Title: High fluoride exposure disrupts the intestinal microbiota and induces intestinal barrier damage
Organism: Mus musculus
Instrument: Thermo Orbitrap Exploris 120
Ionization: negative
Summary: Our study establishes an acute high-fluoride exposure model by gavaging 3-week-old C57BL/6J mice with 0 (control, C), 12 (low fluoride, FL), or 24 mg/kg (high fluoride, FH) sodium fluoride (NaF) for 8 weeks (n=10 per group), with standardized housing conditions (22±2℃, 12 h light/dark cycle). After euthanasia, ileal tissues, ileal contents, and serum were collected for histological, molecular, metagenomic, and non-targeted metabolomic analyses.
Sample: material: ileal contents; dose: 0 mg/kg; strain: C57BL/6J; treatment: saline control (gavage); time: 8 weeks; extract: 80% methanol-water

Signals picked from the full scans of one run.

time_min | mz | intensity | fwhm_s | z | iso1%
1.72 | 190.9280 | 3.5e6 | 29 | - | -
1.72 | 235.9256 | 1.3e6 | 31 | 1 | 5
1.72 | 198.9360 | 6.2e5 | 25 | - | -
1.72 | 207.9308 | 5.1e5 | 32 | - | -
1.72 | 336.8579 | 4.5e5 | 25 | - | -
1.74 | 315.9576 | 4.2e5 | 10 | - | -
1.75 | 311.0045 | 8.5e5 | 12 | - | -
1.75 | 308.0058 | 4.2e5 | 12 | - | -
1.75 | 177.0223 | 4.0e5 | 3 | - | -
1.76 | 474.0721 | 1.1e6 | 10 | - | -
1.76 | 117.0191 | 6.9e5 | 62 | - | -
1.76 | 480.0281 | 5.8e5 | 9 | - | -
1.78 | 75.0086 | 1.5e6 | 4 | 1 | 3
1.78 | 232.0586 | 7.1e5 | 8 | - | -
1.78 | 437.0822 | 5.4e5 | 7 | - | -
1.78 | 351.0042 | 4.8e5 | 6 | - | -
1.78 | 593.1454 | 1.9e6 | 7 | 1 | 36
1.78 | 548.1476 | 1.9e6 | 5 | 1 | 34
1.78 | 427.0791 | 7.8e5 | 7 | 1 | 23
1.78 | 481.0354 | 6.3e5 | 8 | 1 | 22
1.78 | 329.1498 | 4.2e5 | 4 | 1 | 24
1.78 | 265.0824 | 4.0e5 | 5 | - | -
1.79 | 333.1117 | 1.6e6 | 7 | 1 | 15
1.79 | 712.2186 | 2.5e6 | 5 | 1 | 44
1.79 | 813.1509 | 5.9e5 | 7 | 1 | 56
1.79 | 583.1166 | 5.8e5 | 6 | 1 | 34
1.79 | 235.0719 | 4.9e5 | 6 | - | -
1.80 | 217.1189 | 9.5e5 | 4 | 1 | 12
1.80 | 300.9758 | 4.2e5 | 8 | - | -
1.81 | 289.9437 | 3.7e6 | 9 | 1 | 10
1.81 | 301.9694 | 1.0e6 | 8 | 1 | 13
1.81 | 497.0622 | 5.6e5 | 8 | - | -
1.81 | 299.9724 | 3.4e6 | 8 | - | -
1.81 | 229.1188 | 1.2e6 | 7 | - | -
1.81 | 293.9377 | 3.9e5 | 8 | 1 | 14
1.81 | 88.9878 | 1.8e6 | 7 | - | -
1.82 | 215.0323 | 4.8e5 | 9 | 1 | 8
1.82 | 318.0090 | 5.4e5 | 11 | - | -
1.83 | 428.0664 | 4.8e5 | 9 | - | -
1.83 | 230.1029 | 3.9e5 | 8 | - | -
1.84 | 227.9968 | 4.0e5 | 15 | - | -
1.85 | 308.9935 | 4.1e5 | 15 | - | -
1.85 | 75.0086 | 1.5e6 | 5 | - | -
1.86 | 559.1123 | 3.9e5 | 8 | 1 | 33
1.87 | 341.1176 | 1.3e6 | 10 | 1 | 19
1.87 | 244.0821 | 6.2e5 | 6 | 1 | 15
1.87 | 271.0752 | 4.8e5 | 6 | 1 | 13
1.88 | 129.0190 | 6.7e5 | 14 | - | -
1.88 | 316.9625 | 4.4e5 | 10 | 1 | 11
1.92 | 88.9878 | 1.5e6 | 3 | 1 | 3
1.98 | 88.9879 | 1.6e6 | 3 | - | -
2.01 | 409.0330 | 4.1e5 | 8 | 1 | 20
2.06 | 88.9879 | 1.6e6 | 3 | - | -
2.10 | 88.9879 | 1.1e6 | 2 | - | -
2.15 | 187.1084 | 9.9e5 | 6 | 1 | 10
2.15 | 214.0717 | 5.5e5 | 8 | 1 | 10
2.18 | 146.9383 | 1.6e6 | 19 | - | -
2.21 | 187.8607 | 3.4e6 | 67 | - | -
2.23 | 88.9879 | 1.2e6 | 4 | 1 | 3
2.25 | 180.8993 | 5.2e5 | 62 | - | -
2.27 | 88.9879 | 9.8e5 | 4 | - | -
2.28 | 146.9383 | 1.7e6 | 6 | - | -
2.28 | 336.8580 | 7.1e5 | 48 | - | -
2.31 | 189.8577 | 2.2e6 | 67 | - | -
2.32 | 88.9879 | 1.2e6 | 3 | - | -
2.34 | 146.9383 | 1.7e6 | 37 | - | -
2.35 | 190.9280 | 3.7e6 | 64 | - | -
2.38 | 198.9360 | 7.4e5 | 71 | - | -
2.40 | 88.9879 | 1.0e6 | 3 | - | -
2.42 | 246.0978 | 2.2e6 | 9 | 1 | 11
2.44 | 88.9879 | 9.9e5 | 1 | - | -
2.45 | 383.1032 | 3.8e5 | 11 | 1 | 17
2.47 | 382.0994 | 2.5e6 | 11 | - | -
2.48 | 230.1030 | 4.4e5 | 10 | 1 | 13
2.49 | 88.9879 | 9.1e5 | 1 | - | -
2.51 | 88.9879 | 1.1e6 | 3 | - | -
2.52 | 187.1085 | 5.3e5 | 6 | 1 | 10
2.52 | 214.8796 | 1.1e6 | 50 | - | -
2.54 | 232.1186 | 2.2e6 | 9 | - | -
2.56 | 88.9879 | 1.0e6 | 5 | - | -
2.60 | 117.0191 | 4.2e5 | 20 | - | -
2.61 | 215.8681 | 4.4e5 | 60 | - | -
2.63 | 227.1397 | 2.0e6 | 7 | 1 | 12
2.64 | 89.0242 | 3.8e6 | 3 | - | -
2.69 | 207.8364 | 8.1e5 | 55 | - | -
2.70 | 205.8393 | 8.9e5 | 54 | - | -
2.71 | 88.9879 | 9.2e5 | 4 | - | -
2.72 | 207.9308 | 5.3e5 | 71 | - | -
2.74 | 88.9878 | 8.4e5 | 2 | - | -
2.75 | 235.9256 | 1.6e6 | 72 | - | -
2.79 | 194.0455 | 2.1e6 | 6 | 1 | 12
2.86 | 459.1724 | 6.5e5 | 4 | 1 | 22
2.87 | 89.0243 | 3.7e6 | 2 | - | -
2.91 | 117.0191 | 4.2e5 | 3 | - | -
2.92 | 380.0613 | 2.5e6 | 7 | - | -
2.93 | 381.0648 | 4.5e5 | 7 | 1 | 19
2.97 | 923.8510 | 1.5e6 | 2 | 2 | 90
2.97 | 164.8358 | 5.6e5 | 72 | - | -
2.98 | 330.1300 | 4.8e5 | 3 | 1 | 15
2.98 | 279.0840 | 4.3e5 | 2 | 1 | 11
2.98 | 89.0243 | 3.7e6 | 4 | - | -
2.98 | 117.0555 | 1.3e6 | 3 | 1 | 6
3.00 | 227.1397 | 5.5e5 | 3 | 1 | 12
3.02 | 176.0384 | 1.2e6 | 3 | - | -
3.03 | 324.0718 | 1.2e6 | 3 | 1 | 16
3.03 | 274.0385 | 5.7e5 | 4 | - | -
3.04 | 216.0873 | 1.8e6 | 3 | 1 | 10
3.04 | 195.8105 | 2.1e6 | 32 | 1 | 3
3.04 | 96.9599 | 7.3e5 | 28 | - | -
3.04 | 197.8076 | 2.8e6 | 30 | 1 | 2
3.04 | 495.1498 | 6.3e5 | 4 | 1 | 25
3.05 | 160.8417 | 1.8e6 | 74 | 1 | 3
3.05 | 75.0086 | 1.4e6 | 59 | - | -
3.07 | 229.1553 | 1.2e6 | 2 | 1 | 12
3.08 | 637.2463 | 2.5e6 | 3 | 1 | 30
3.08 | 189.0764 | 1.7e6 | 2 | - | -
3.08 | 308.0802 | 1.3e6 | 5 | 1 | 11
3.08 | 281.1113 | 5.0e5 | 2 | - | -
3.08 | 447.1544 | 4.9e5 | 2 | 1 | 21
3.08 | 322.1247 | 4.5e5 | 1 | - | -
3.08 | 395.0643 | 4.2e5 | 4 | - | -
3.08 | 261.0069 | 3.0e6 | 5 | 1 | 10
3.08 | 202.1081 | 1.4e6 | 2 | 1 | 13
3.08 | 519.2662 | 1.4e6 | 1 | 1 | 28
3.08 | 349.0118 | 1.4e6 | 3 | 1 | 15
3.08 | 217.0172 | 7.6e5 | 7 | 1 | 14
3.08 | 278.0698 | 6.2e5 | 3 | - | -
3.08 | 517.1380 | 5.7e5 | 2 | 1 | 28
3.08 | 187.0608 | 5.6e5 | 2 | - | -
3.09 | 221.0927 | 2.1e6 | 2 | 1 | 14
3.09 | 487.2397 | 8.5e5 | 2 | 1 | 25
3.09 | 710.1780 | 6.6e5 | 3 | 1 | 40
3.09 | 128.0350 | 6.2e5 | 3 | - | -
3.09 | 331.0596 | 5.9e5 | 2 | - | -
3.09 | 274.0926 | 2.0e6 | 3 | 1 | 11
3.09 | 431.1926 | 1.5e6 | 2 | - | -
3.09 | 249.0875 | 1.4e6 | 3 | - | -
3.09 | 183.1135 | 5.5e5 | 2 | - | -
3.09 | 238.0750 | 5.5e5 | 4 | 1 | 23
3.09 | 815.3512 | 4.7e5 | 2 | 2 | 70
3.10 | 611.2612 | 3.3e6 | 2 | 1 | 43
3.10 | 429.1535 | 2.4e6 | 3 | 1 | 30
3.10 | 239.0588 | 1.4e6 | 3 | 1 | 11
3.10 | 351.1288 | 4.0e5 | 3 | - | -
3.10 | 335.1341 | 2.6e6 | 3 | 1 | 17
3.10 | 455.2137 | 1.7e6 | 2 | - | -
3.10 | 507.0962 | 1.5e6 | 3 | 1 | 35
3.10 | 271.0694 | 1.4e6 | 4 | - | -
3.10 | 290.0986 | 1.2e6 | 3 | - | -
3.10 | 732.2862 | 9.4e5 | 2 | 1 | 50
3.10 | 204.0796 | 8.0e5 | 3 | - | -
3.10 | 868.2615 | 7.6e5 | 3 | 1 | 86
3.10 | 552.0933 | 4.8e5 | 3 | - | -
3.11 | 75.0086 | 1.6e6 | 4 | - | -
3.11 | 263.0798 | 8.8e5 | 3 | 1 | 15
3.11 | 129.0191 | 8.3e5 | 38 | - | -
3.11 | 456.2091 | 7.8e5 | 2 | 1 | 24
3.11 | 233.1025 | 4.4e5 | 4 | - | -
3.12 | 204.0298 | 9.9e5 | 3 | 1 | 17
3.12 | 361.1130 | 5.8e5 | 3 | - | -
3.12 | 313.0525 | 5.6e5 | 2 | - | -
3.12 | 293.0773 | 3.6e6 | 2 | 1 | 14
3.12 | 246.9913 | 2.2e6 | 5 | 1 | 9
3.12 | 305.0330 | 1.0e6 | 3 | 1 | 15
3.12 | 264.0906 | 5.0e5 | 5 | - | -
3.12 | 204.9808 | 4.5e5 | 7 | - | -
3.12 | 290.0698 | 4.0e5 | 3 | - | -
3.13 | 402.1216 | 1.6e6 | 2 | 1 | 27
3.13 | 324.0224 | 1.4e6 | 2 | 1 | 14
3.13 | 497.0673 | 6.9e5 | 4 | 1 | 29
3.13 | 235.1084 | 6.6e5 | 2 | - | -
3.13 | 660.1303 | 5.4e5 | 2 | 1 | 36
3.13 | 181.0503 | 3.2e6 | 2 | 1 | 9
3.13 | 276.0541 | 2.3e6 | 3 | 1 | 11
3.13 | 265.1188 | 9.2e5 | 2 | - | -
3.13 | 502.0465 | 6.4e5 | 2 | 1 | 27
3.14 | 345.0752 | 2.3e6 | 2 | 1 | 16
3.14 | 188.9859 | 1.7e6 | 5 | 1 | 7
3.14 | 522.2196 | 1.1e6 | 3 | 1 | 29
3.14 | 343.9621 | 8.8e5 | 2 | 1 | 14
3.14 | 382.0768 | 7.0e5 | 3 | 1 | 21
3.14 | 401.2030 | 4.3e5 | 2 | 1 | 22
3.15 | 411.1259 | 2.8e6 | 2 | 1 | 16
3.15 | 354.0933 | 5.4e5 | 2 | - | -
3.15 | 327.0748 | 5.1e5 | 2 | - | -
3.15 | 523.1022 | 5.0e5 | 2 | 1 | 30
3.15 | 499.0873 | 6.2e5 | 2 | 1 | 22
3.16 | 551.2346 | 1.7e6 | 2 | 1 | 25
3.16 | 361.1427 | 1.1e6 | 2 | 1 | 19
3.16 | 423.1510 | 5.8e5 | 2 | 1 | 21
3.16 | 671.2628 | 4.6e5 | 1 | 1 | 48
3.16 | 75.0086 | 1.6e6 | 3 | - | -
3.16 | 281.1112 | 1.2e6 | 3 | - | -
3.16 | 541.2478 | 8.7e5 | 2 | - | -
3.16 | 274.0383 | 4.3e5 | 4 | - | -
3.17 | 241.1189 | 1.9e6 | 2 | 1 | 13
3.17 | 322.1247 | 1.2e6 | 2 | 1 | 11
3.17 | 359.0535 | 1.2e6 | 2 | 1 | 19
3.17 | 573.1848 | 9.9e5 | 2 | 1 | 27
3.17 | 359.1271 | 7.9e5 | 2 | 1 | 19
